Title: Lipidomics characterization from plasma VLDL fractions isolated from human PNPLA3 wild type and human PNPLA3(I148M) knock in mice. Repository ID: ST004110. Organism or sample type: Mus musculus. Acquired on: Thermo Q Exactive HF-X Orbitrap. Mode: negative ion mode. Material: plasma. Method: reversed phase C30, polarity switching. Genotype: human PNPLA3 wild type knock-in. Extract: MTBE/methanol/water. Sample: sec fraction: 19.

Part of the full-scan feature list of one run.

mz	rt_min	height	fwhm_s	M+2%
299.9189	9.78	1.1e5	9	-
304.9145	9.78	9.4e4	19	-
233.9312	9.79	2.3e5	12	-
220.8776	9.79	1.7e5	9	-
203.0600	9.79	9.9e4	32	-
576.8828	9.81	9.4e4	31	-
920.9533	9.82	8.8e4	13	-
207.9310	9.84	1.9e5	12	-
216.8796	9.84	1.8e5	8	-
348.8702	9.84	1.8e5	12	-
250.9807	9.84	1.2e5	22	-
356.9015	9.84	1.0e5	36	-
210.9160	9.84	9.7e4	19	-
582.8829	9.85	8.2e4	16	-
224.9156	9.87	1.3e5	11	-
838.9488	9.87	1.3e5	25	-
245.9892	9.87	1.0e5	17	-
372.1141	9.88	1.1e5	41	-
586.8377	9.91	8.1e4	29	-
267.0680	9.93	9.2e4	8	-
840.9474	9.93	8.7e4	16	-
248.8308	9.94	1.2e5	13	-
859.5899	9.96	9.2e4	11	-
497.4594	10.00	8.1e4	13	-
1165.9889	10.01	8.8e4	57	-
210.9159	10.03	8.4e4	13	-
770.9613	10.04	9.5e4	33	-
793.6303	10.04	8.8e4	23	-
1866.9363	10.04	8.7e4	4	-
815.5640	10.04	8.2e4	34	-
756.9466	10.07	8.2e4	5	-
212.9650	10.10	1.1e5	99	-
840.9475	10.12	9.0e4	48	-
632.8885	10.12	8.4e4	4	-
249.0104	10.13	1.8e5	10	-
249.2132	10.13	1.1e5	13	-
245.9891	10.13	1.1e5	17	-
346.8721	10.16	3.1e5	7	-
348.8700	10.16	2.0e5	7	-
540.9242	10.16	1.2e5	25	-
